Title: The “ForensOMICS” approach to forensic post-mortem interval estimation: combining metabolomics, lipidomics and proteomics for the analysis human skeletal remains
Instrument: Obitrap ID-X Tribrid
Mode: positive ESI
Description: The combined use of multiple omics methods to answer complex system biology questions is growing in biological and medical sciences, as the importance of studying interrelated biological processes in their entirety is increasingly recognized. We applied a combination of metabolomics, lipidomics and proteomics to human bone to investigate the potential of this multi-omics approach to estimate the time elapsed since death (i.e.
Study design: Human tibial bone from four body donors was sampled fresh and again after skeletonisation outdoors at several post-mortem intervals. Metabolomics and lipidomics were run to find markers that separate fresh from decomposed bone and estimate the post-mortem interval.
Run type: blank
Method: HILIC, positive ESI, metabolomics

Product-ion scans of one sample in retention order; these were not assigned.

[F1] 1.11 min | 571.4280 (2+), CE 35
905.694/15%
632.469/11%
563.417/17%
554.902/13%
428.764/17%
292.795/12%
221.639/18%
221.138/18%
207.180/12%
189.825/10%
177.112/49%
173.466/22%
173.457/100%
133.086/79%

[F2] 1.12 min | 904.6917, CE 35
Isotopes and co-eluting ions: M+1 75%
888.667/100%
744.518/70%
684.697/72%
400.218/72%
366.068/71%
282.203/66%
266.891/67%
210.768/68%
199.247/78%
168.967/57%
133.086/86%

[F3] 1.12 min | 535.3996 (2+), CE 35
923.078/22%
733.504/22%
621.637/19%
489.809/20%
389.374/18%
327.642/19%
302.165/20%
286.025/18%
259.498/19%
255.342/18%
177.111/27%
173.464/100%
173.455/93%
133.086/53%

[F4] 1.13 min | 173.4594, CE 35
173.462/100%
171.547/14%
159.937/12%
119.321/11%
115.828/11%
90.761/10%
87.595/12%
76.926/10%
65.826/10%
50.729/9%
50.633/9%

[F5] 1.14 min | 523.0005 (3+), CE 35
1411.829/14%
1217.398/13%
843.525/13%
677.794/11%
605.792/13%
431.307/15%
353.218/13%
327.202/12%
240.140/13%
199.125/11%
195.555/11%
177.112/23%
173.459/100%
133.086/71%

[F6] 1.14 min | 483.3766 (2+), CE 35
646.085/32%
463.485/29%
340.209/30%
283.176/59%
281.593/26%
246.454/28%
232.348/23%
177.111/75%
173.464/48%
173.457/45%
168.153/23%
134.089/22%
133.086/100%
98.579/15%

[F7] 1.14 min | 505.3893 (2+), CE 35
875.578/14%
874.885/15%
653.419/15%
652.410/16%
537.351/17%
445.329/15%
407.855/16%
276.466/14%
269.538/16%
221.138/48%
199.124/21%
177.112/53%
173.459/100%
133.085/100%

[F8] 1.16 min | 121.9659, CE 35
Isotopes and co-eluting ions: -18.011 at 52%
99.952/57%
94.983/60%
94.065/100%
61.010/56%

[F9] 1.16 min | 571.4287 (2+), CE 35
920.610/12%
920.495/13%
775.914/13%
680.418/13%
563.415/21%
362.685/13%
251.588/11%
242.827/13%
221.640/24%
221.138/22%
177.112/25%
173.461/39%
134.089/12%
133.086/100%

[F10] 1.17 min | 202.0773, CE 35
202.077/100%
173.472/6%
173.466/7%
173.458/21%
173.452/7%
119.233/4%
65.047/3%
59.497/3%
58.993/3%

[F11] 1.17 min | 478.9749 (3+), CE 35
859.298/42%
577.446/47%
349.361/43%
337.941/39%
308.394/42%
214.710/39%
177.112/84%
173.457/68%
163.672/37%
147.372/52%
147.364/84%
147.353/63%
147.343/56%
133.085/100%

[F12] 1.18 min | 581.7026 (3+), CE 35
1339.347/9%
891.556/9%
856.833/9%
662.797/8%
590.693/8%
562.706/8%
419.996/9%
417.456/9%
319.653/8%
229.651/8%
199.125/10%
177.112/24%
173.462/100%
165.436/8%

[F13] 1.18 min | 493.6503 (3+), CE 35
1235.076/9%
1198.912/9%
1124.120/8%
824.671/7%
667.381/7%
588.839/7%
472.938/7%
472.899/7%
389.310/8%
199.125/11%
177.112/19%
173.466/20%
173.457/100%
133.086/28%

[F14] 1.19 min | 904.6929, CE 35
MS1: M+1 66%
888.661/46%
573.373/42%
559.606/40%
557.742/44%
369.785/47%
287.729/41%
277.026/38%
273.963/41%
222.027/42%
192.917/38%
177.111/42%
153.870/31%
133.086/100%
100.120/28%

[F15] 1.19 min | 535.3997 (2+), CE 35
722.939/19%
429.494/17%
370.902/17%
236.360/16%
212.199/14%
201.013/15%
194.210/14%
177.112/31%
176.993/12%
173.462/100%
173.453/20%
136.595/12%
133.086/58%
129.015/12%

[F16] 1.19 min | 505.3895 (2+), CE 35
974.344/14%
868.771/11%
652.407/13%
547.330/17%
503.305/14%
459.282/12%
440.452/13%
362.222/18%
221.138/28%
199.124/13%
177.111/46%
173.466/21%
173.457/77%
133.085/100%

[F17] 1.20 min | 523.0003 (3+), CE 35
1473.132/24%
1076.038/23%
873.564/21%
547.813/22%
478.133/25%
310.614/18%
229.393/18%
224.525/19%
221.138/55%
199.125/39%
177.112/65%
173.467/33%
173.456/98%
133.085/100%

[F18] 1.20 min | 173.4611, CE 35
173.459/100%
115.628/11%
103.364/8%
88.940/7%
88.341/8%
73.268/8%
67.330/8%
62.796/9%
62.088/8%
60.557/9%
56.303/8%
54.338/8%
53.608/8%

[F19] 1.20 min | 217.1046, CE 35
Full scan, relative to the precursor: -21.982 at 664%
217.104/100%
158.920/12%
155.070/19%
101.059/15%

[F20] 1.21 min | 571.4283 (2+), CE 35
845.022/15%
652.412/19%
500.718/13%
341.339/16%
274.454/14%
251.665/14%
227.115/13%
221.639/18%
221.138/25%
199.125/15%
177.112/55%
173.460/23%
134.089/16%
133.085/100%

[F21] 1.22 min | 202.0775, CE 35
202.077/100%
153.842/3%
77.970/4%
58.045/3%

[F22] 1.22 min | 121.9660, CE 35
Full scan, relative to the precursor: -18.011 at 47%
113.844/78%
94.065/100%
93.057/99%
82.102/69%
79.956/82%
75.984/68%
62.898/80%
50.071/69%

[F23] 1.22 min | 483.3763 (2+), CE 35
682.580/27%
627.593/30%
615.040/26%
547.329/32%
466.370/25%
340.209/43%
312.032/25%
283.175/31%
221.138/30%
177.112/54%
173.459/43%
147.360/34%
147.351/41%
133.086/100%

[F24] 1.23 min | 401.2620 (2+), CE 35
679.694/54%
511.692/59%
386.400/51%
361.072/51%
359.994/54%
303.488/52%
177.112/65%
173.458/94%
147.375/58%
147.356/90%
147.347/65%
147.337/51%
133.086/84%
89.059/100%

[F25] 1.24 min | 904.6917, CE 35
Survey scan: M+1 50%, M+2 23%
869.425/74%
705.002/82%
248.003/61%
209.095/63%
195.052/59%
193.003/57%
133.086/100%
129.101/47%
115.013/45%

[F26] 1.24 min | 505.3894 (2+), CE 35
773.100/14%
635.383/16%
459.277/14%
454.829/13%
362.724/11%
362.223/20%
328.794/13%
327.729/10%
308.921/12%
221.137/28%
199.125/16%
177.111/37%
173.460/100%
133.086/73%

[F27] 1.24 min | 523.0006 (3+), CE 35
1121.894/11%
888.148/12%
770.774/12%
748.227/12%
692.858/12%
453.946/10%
420.186/11%
304.378/12%
277.536/11%
221.138/11%
199.125/18%
177.112/19%
173.460/100%
133.085/54%

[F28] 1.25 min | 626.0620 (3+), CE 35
796.223/11%
746.780/11%
703.298/11%
603.421/11%
527.571/11%
512.314/11%
445.009/12%
339.460/10%
277.738/11%
214.063/9%
213.773/10%
207.928/10%
177.112/18%
173.459/100%

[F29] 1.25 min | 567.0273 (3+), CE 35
1645.679/16%
1476.503/19%
1287.393/16%
1085.154/17%
872.113/17%
662.962/15%
661.660/15%
320.076/16%
207.639/13%
204.984/14%
177.112/13%
173.463/100%
173.453/32%
159.192/13%

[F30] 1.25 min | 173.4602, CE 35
173.461/100%
165.105/19%
139.576/17%
133.524/19%
128.229/19%
82.529/17%
76.546/17%
69.591/19%
62.087/17%
59.182/18%
58.050/18%
57.338/18%

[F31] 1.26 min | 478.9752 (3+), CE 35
1063.862/15%
978.670/12%
975.311/12%
835.301/12%
625.213/11%
604.608/12%
488.517/14%
221.138/20%
176.531/10%
173.466/25%
173.457/100%
160.187/11%
138.116/11%
133.086/35%

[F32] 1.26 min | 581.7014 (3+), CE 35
1723.240/49%
739.925/43%
617.826/44%
472.176/40%
282.279/43%
221.138/40%
207.637/40%
177.112/100%
173.462/47%
147.371/43%
147.362/80%
147.353/75%
147.344/52%
147.319/40%

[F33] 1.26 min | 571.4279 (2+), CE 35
949.720/16%
920.399/18%
905.698/14%
881.911/12%
796.530/12%
401.436/12%
397.243/12%
284.834/12%
221.138/23%
199.125/14%
177.112/37%
173.465/38%
173.456/100%
133.085/97%

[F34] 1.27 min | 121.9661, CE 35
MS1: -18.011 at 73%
93.057/53%
80.049/100%

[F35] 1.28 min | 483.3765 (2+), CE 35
920.802/13%
890.924/13%
568.963/13%
505.016/12%
421.057/16%
365.277/13%
340.208/16%
328.918/12%
283.175/13%
221.138/23%
199.125/16%
177.112/20%
173.460/100%
133.086/46%

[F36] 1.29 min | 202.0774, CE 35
202.077/100%
185.140/4%
136.849/4%
84.060/3%
80.081/4%
62.011/3%

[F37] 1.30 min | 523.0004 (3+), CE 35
1308.524/8%
1191.618/9%
1050.914/9%
989.844/7%
561.580/8%
543.603/10%
390.247/7%
364.294/8%
356.184/7%
221.138/23%
177.112/29%
173.467/16%
173.457/100%
133.085/29%

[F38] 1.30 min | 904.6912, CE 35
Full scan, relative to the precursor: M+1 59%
888.666/100%
818.838/58%
607.432/45%
487.325/44%
453.832/47%
177.112/41%
136.846/36%
133.086/49%
109.145/34%

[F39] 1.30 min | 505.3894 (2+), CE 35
845.647/46%
642.950/51%
625.139/40%
466.312/36%
409.223/43%
297.139/36%
177.111/47%
173.462/59%
157.758/35%
147.373/39%
147.363/69%
147.353/56%
147.343/48%
133.085/100%

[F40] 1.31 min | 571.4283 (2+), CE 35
1059.415/11%
949.727/11%
948.814/12%
785.493/11%
491.126/10%
474.874/11%
444.337/10%
411.993/10%
221.138/15%
203.792/11%
177.112/45%
173.460/100%
134.089/14%
133.086/93%

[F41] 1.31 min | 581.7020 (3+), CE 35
805.754/11%
288.924/13%
282.278/15%
268.270/11%
243.151/16%
221.137/11%
200.931/10%
199.125/12%
177.112/22%
173.461/100%
144.902/8%

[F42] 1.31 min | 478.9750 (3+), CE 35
1234.073/36%
1158.026/32%
293.789/25%
277.134/27%
218.908/22%
199.124/26%
177.111/30%
173.460/69%
136.974/24%
135.382/22%
133.085/100%

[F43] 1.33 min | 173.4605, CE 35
167.945/96%
150.190/93%
111.125/100%
102.946/87%
100.074/76%
90.038/85%

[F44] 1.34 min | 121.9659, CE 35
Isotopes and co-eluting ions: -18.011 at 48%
111.995/66%
94.065/100%
88.923/65%
80.049/86%

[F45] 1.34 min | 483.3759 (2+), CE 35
608.384/22%
567.542/21%
536.739/22%
501.567/20%
367.601/21%
283.175/31%
196.211/22%
177.111/56%
173.464/26%
173.457/32%
147.369/31%
147.360/41%
147.349/21%
133.085/100%

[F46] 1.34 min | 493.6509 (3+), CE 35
1059.749/14%
956.107/14%
572.056/11%
571.970/12%
498.721/12%
442.220/12%
425.800/14%
355.493/14%
221.138/12%
181.242/12%
177.112/26%
173.462/100%
173.453/15%
133.086/55%

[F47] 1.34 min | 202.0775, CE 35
202.077/100%
173.464/10%
173.455/12%
158.833/3%
111.513/3%
108.469/4%
104.627/4%
103.703/3%
93.423/3%
73.490/4%
62.060/4%

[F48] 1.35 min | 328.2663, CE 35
314.061/27%
304.230/37%
294.734/25%
257.005/25%
216.843/24%
189.059/22%
117.073/53%
116.052/34%
98.984/91%
93.036/100%
89.059/39%
77.045/24%
75.026/69%

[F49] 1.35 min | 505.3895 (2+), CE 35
811.234/15%
609.392/16%
591.360/20%
547.330/22%
520.238/15%
503.309/17%
362.222/32%
287.322/17%
247.474/15%
221.138/34%
177.112/54%
173.463/87%
173.454/24%
133.086/100%

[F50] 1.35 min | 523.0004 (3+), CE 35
526.859/10%
473.572/11%
470.648/8%
449.238/9%
393.243/9%
391.234/9%
284.799/8%
221.138/16%
200.651/8%
199.124/12%
194.315/8%
177.112/31%
173.458/100%
133.085/57%

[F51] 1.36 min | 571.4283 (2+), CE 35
928.537/10%
776.068/11%
563.415/12%
428.763/15%
426.529/10%
283.176/13%
221.640/10%
221.138/27%
177.112/24%
173.461/100%
165.082/9%
134.089/12%
133.085/56%
117.091/16%

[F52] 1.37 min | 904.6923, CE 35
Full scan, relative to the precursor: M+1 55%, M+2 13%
888.662/64%
610.029/52%
359.759/53%
334.772/49%
313.250/51%
301.100/44%
292.826/49%
145.133/42%
133.085/100%
129.006/34%
116.147/34%
106.895/35%

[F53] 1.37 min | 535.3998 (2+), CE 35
542.678/28%
471.798/28%
437.971/31%
388.401/32%
287.819/29%
276.166/28%
177.112/48%
173.461/59%
147.379/30%
147.369/32%
147.360/43%
147.349/34%
147.339/34%
133.085/100%

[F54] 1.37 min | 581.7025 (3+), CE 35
1281.159/16%
752.577/13%
705.979/13%
364.913/14%
308.162/13%
299.202/13%
289.344/12%
277.268/13%
243.151/19%
221.138/22%
209.986/11%
177.112/29%
173.466/32%
173.457/100%

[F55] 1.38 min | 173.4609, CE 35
173.459/100%
166.609/17%
166.376/18%
131.879/16%
120.480/18%
117.374/18%
110.822/17%
107.788/19%
87.256/17%
86.780/18%
84.468/18%
74.834/20%
61.530/17%
50.230/15%

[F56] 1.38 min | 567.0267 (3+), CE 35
1607.727/11%
813.462/11%
802.904/11%
501.796/10%
383.866/10%
369.475/9%
348.995/10%
305.942/12%
262.030/9%
221.137/11%
177.112/13%
173.462/100%
161.531/7%
143.502/7%

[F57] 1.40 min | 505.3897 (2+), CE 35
951.275/15%
892.740/16%
776.695/16%
740.153/15%
503.306/21%
375.886/16%
362.724/25%
362.221/35%
357.094/15%
221.138/32%
199.125/18%
177.112/40%
173.461/28%
133.086/100%

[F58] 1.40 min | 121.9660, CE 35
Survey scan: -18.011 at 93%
93.812/92%
90.567/81%
78.945/99%
77.438/82%
73.526/97%
71.293/91%
62.782/86%
50.837/100%

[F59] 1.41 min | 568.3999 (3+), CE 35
551.451/100%
444.552/36%
362.801/36%
362.602/32%
342.953/35%
221.137/36%
177.112/94%
173.464/33%
173.457/58%
147.374/35%
147.367/62%
147.356/56%
147.349/48%
147.339/34%

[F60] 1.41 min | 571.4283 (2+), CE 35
1029.106/13%
959.957/12%
919.631/12%
905.696/14%
852.811/14%
563.418/14%
343.459/12%
283.177/11%
221.137/23%
177.112/39%
173.466/32%
173.456/100%
133.086/84%
117.091/12%

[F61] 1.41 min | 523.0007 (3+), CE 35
1313.131/19%
1063.829/20%
859.680/19%
565.644/20%
427.446/19%
283.175/20%
249.024/19%
247.848/19%
229.652/22%
221.138/29%
199.125/28%
177.112/48%
173.457/52%
133.086/100%

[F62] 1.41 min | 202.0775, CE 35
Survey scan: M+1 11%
202.077/100%
187.955/4%
173.461/35%
173.452/6%
159.318/4%
153.876/3%
139.219/3%
115.179/4%
95.410/3%

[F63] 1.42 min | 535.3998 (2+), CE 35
648.311/12%
545.681/12%
524.761/11%
421.271/12%
413.332/11%
349.654/11%
338.586/10%
311.696/10%
257.822/10%
183.934/10%
177.112/13%
173.462/100%
173.453/23%
133.085/41%

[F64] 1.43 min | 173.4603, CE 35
154.163/100%
67.090/95%
51.964/88%

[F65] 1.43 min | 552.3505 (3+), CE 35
1211.101/13%
990.351/14%
664.688/12%
637.585/14%
535.456/66%
509.085/12%
391.823/14%
283.175/16%
232.793/11%
221.138/21%
199.125/15%
177.112/29%
173.463/100%
173.454/53%

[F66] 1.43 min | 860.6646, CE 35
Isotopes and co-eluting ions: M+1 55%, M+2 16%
838.871/48%
835.546/55%
805.771/60%
387.321/49%
177.112/40%
133.086/100%
109.904/28%
106.988/23%

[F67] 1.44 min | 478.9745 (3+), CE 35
674.195/36%
401.867/32%
275.453/29%
212.554/28%
210.643/27%
177.964/31%
177.112/53%
173.461/47%
147.385/35%
147.377/35%
147.367/49%
147.358/53%
147.347/31%
133.086/100%

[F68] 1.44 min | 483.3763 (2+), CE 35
591.359/17%
540.013/12%
415.879/12%
372.953/11%
340.209/18%
324.233/11%
295.746/11%
283.174/20%
231.446/11%
221.138/10%
177.112/26%
173.457/100%
152.026/10%
133.086/48%

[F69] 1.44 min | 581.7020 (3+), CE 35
1159.040/20%
610.191/24%
221.138/54%
208.090/17%
177.112/24%
173.464/100%
173.455/99%
150.203/15%

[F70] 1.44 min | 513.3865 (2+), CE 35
636.386/38%
556.862/41%
288.351/33%
254.173/38%
232.545/34%
208.627/33%
177.112/36%
173.462/79%
147.375/42%
147.365/51%
147.357/100%
147.348/50%
147.339/42%
133.086/87%

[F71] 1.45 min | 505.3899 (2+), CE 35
608.388/13%
503.305/13%
489.757/13%
459.281/15%
420.190/12%
362.223/17%
221.640/14%
221.138/22%
177.112/60%
173.463/12%
173.456/13%
155.099/12%
133.085/100%
102.067/11%

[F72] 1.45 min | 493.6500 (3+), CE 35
1389.686/16%
702.052/14%
694.404/13%
611.010/15%
401.487/15%
316.280/14%
233.873/13%
199.126/13%
177.112/34%
173.466/23%
173.457/100%
155.099/13%
133.435/11%
133.085/54%

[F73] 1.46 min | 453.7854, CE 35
420.261/57%
400.167/55%
395.365/79%
300.743/50%
239.150/72%
146.934/49%
137.089/45%
131.891/46%
92.047/54%
89.059/100%

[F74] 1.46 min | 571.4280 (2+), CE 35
905.693/17%
768.461/11%
699.909/12%
679.410/14%
636.390/15%
287.882/12%
243.151/13%
221.138/29%
177.112/50%
173.463/81%
173.454/23%
134.089/12%
133.085/100%
117.090/13%

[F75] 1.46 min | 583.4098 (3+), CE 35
494.703/11%
415.623/11%
310.201/11%
305.534/11%
223.524/12%
219.293/12%
177.112/27%
173.461/100%
167.911/9%
142.478/9%

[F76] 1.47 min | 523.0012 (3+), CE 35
1053.556/18%
365.459/14%
266.723/14%
231.013/14%
221.139/24%
177.112/35%
173.465/44%
173.456/100%
163.069/12%
159.954/11%
150.708/11%
142.212/11%
133.086/84%

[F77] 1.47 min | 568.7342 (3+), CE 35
1475.419/10%
607.495/9%
551.452/33%
524.910/10%
501.322/12%
442.719/10%
384.253/10%
286.851/9%
273.903/8%
262.104/8%
233.965/8%
221.139/12%
177.112/13%
173.459/100%

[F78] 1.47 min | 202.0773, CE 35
202.077/100%
163.165/3%
130.884/3%
110.936/3%

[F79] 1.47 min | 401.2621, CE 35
272.328/24%
138.131/22%
137.113/21%
133.086/52%
89.127/26%
89.059/100%

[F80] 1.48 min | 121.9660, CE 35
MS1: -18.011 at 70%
94.065/100%
93.057/79%
80.049/74%
76.055/64%

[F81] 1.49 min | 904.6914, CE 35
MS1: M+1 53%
408.906/87%
371.112/83%
361.251/96%
359.830/83%
296.886/96%
224.840/100%
142.876/72%
138.917/72%
133.086/81%
104.097/48%
94.927/41%

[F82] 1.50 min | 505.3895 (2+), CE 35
691.340/14%
547.333/15%
503.306/32%
429.748/16%
415.186/18%
362.223/27%
341.342/14%
239.147/15%
221.138/38%
199.125/18%
177.112/54%
173.462/31%
173.455/15%
133.086/100%

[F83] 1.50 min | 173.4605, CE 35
173.459/100%
159.820/18%
77.233/16%
63.134/19%
53.529/15%
51.261/17%

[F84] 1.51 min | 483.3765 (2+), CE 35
935.344/11%
886.850/11%
725.602/11%
716.882/12%
591.363/11%
340.209/15%
314.001/10%
312.005/10%
283.174/13%
221.137/12%
177.112/16%
173.461/100%
173.452/20%
133.085/25%

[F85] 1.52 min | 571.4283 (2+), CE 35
949.717/18%
737.642/11%
678.644/12%
563.418/17%
327.201/14%
283.175/11%
230.216/10%
221.138/21%
199.125/14%
177.112/54%
173.464/50%
173.455/45%
155.098/10%
133.086/100%

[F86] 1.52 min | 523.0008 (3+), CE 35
818.514/12%
777.718/14%
600.644/12%
488.718/14%
369.337/12%
339.572/13%
325.449/11%
306.787/13%
252.263/12%
221.138/25%
208.993/11%
177.111/30%
173.458/100%
133.086/56%

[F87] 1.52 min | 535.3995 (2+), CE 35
1058.274/41%
745.350/44%
557.671/39%
413.268/38%
329.782/37%
278.127/37%
221.139/44%
213.252/38%
177.112/52%
173.460/80%
147.370/48%
147.359/63%
147.350/70%
133.086/100%

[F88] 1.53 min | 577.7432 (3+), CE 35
1252.140/18%
1209.917/21%
913.082/18%
461.282/15%
283.175/19%
239.173/15%
224.494/14%
221.137/20%
199.125/22%
177.111/32%
173.463/100%
173.454/29%
163.614/12%
155.099/13%

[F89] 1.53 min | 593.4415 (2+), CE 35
926.648/19%
585.042/17%
425.852/14%
249.848/15%
231.151/14%
221.639/13%
221.138/25%
213.200/13%
211.851/13%
211.839/13%
177.112/27%
173.466/43%
173.456/100%
133.085/42%

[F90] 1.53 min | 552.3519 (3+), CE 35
967.747/14%
814.465/13%
753.230/12%
535.457/55%
393.197/13%
283.175/21%
221.139/14%
215.483/11%
198.321/10%
177.112/34%
173.460/100%
164.679/10%
159.800/9%
158.845/11%

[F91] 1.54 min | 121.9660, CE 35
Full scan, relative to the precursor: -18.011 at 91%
101.001/47%
93.057/100%
